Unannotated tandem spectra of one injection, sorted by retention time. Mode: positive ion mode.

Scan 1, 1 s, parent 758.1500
551.5932 (3)
573.4827 (17)
574.5410 (12)
575.5144 (5)
633.5619 (3)
697.4518 (100)
698.4633 (50)
699.4519 (24)

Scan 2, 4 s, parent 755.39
549.6030 (3)
571.4904 (27)
572.4722 (13)
630.7996 (8)
631.6874 (12)
695.4813 (100)
696.5245 (35)

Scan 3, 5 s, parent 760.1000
574.5856 (4)
575.5444 (13)
576.5669 (3)
635.5490 (2)
698.6777 (14)
699.5214 (100)
700.4652 (24)

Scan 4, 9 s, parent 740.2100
388.0655 (8)
389.9231 (4)
415.2351 (3)
557.5591 (3)
615.6119 (100)
616.6539 (40)
680.6340 (12)
681.4919 (26)
697.5188 (15)
722.1781 (3)

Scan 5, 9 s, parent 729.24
523.6728 (5)
545.4703 (18)
546.5677 (3)
604.4104 (2)
669.4659 (100)
670.4558 (16)
685.4312 (2)

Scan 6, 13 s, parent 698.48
415.4573 (6)
441.2562 (3)
515.5457 (3)
551.4645 (28)
552.5158 (8)
573.5654 (100)
574.5627 (26)
599.5536 (4)
638.3126 (7)
639.4218 (11)

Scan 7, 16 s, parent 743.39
559.5568 (12)
560.6788 (4)
618.6294 (7)
619.5330 (5)
683.4667 (100)
684.4932 (23)
699.5117 (3)

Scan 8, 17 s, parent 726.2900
542.5651 (8)
543.5337 (3)
579.5175 (4)
601.5131 (36)
602.5103 (4)
603.5486 (9)
666.4587 (100)
667.5202 (19)
668.3379 (3)
707.3276 (2)

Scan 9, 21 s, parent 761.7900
441.3550 (28)
478.3224 (13)
480.3018 (22)
506.4295 (35)
637.5219 (36)
700.7579 (18)
701.5051 (100)
702.5156 (39)
714.9128 (18)
719.5348 (50)

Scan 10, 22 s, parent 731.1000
546.5517 (17)
547.4862 (17)
669.6493 (20)
670.4246 (100)
671.4633 (96)
672.4393 (40)
685.0429 (11)
687.4183 (8)
712.3136 (11)
714.2046 (7)

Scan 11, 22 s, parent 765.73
480.3537 (56)
641.6505 (100)
642.7402 (28)
705.4579 (54)
706.4755 (33)
707.4675 (86)
721.5448 (79)
723.5054 (37)
746.5459 (33)
747.4723 (34)

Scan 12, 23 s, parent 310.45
110.9312 (27)
158.8788 (7)
221.0823 (100)
222.1318 (14)
265.0218 (13)
278.7389 (9)
281.1269 (5)
282.1429 (5)
291.9503 (23)
293.1694 (9)

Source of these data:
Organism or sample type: Mus musculus
MS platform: LTQ FT
Time: embryonic day 12.5
Material: motor pool tissue section
Dataset: mouse embryo tissue section nanoDESI data dependent collection
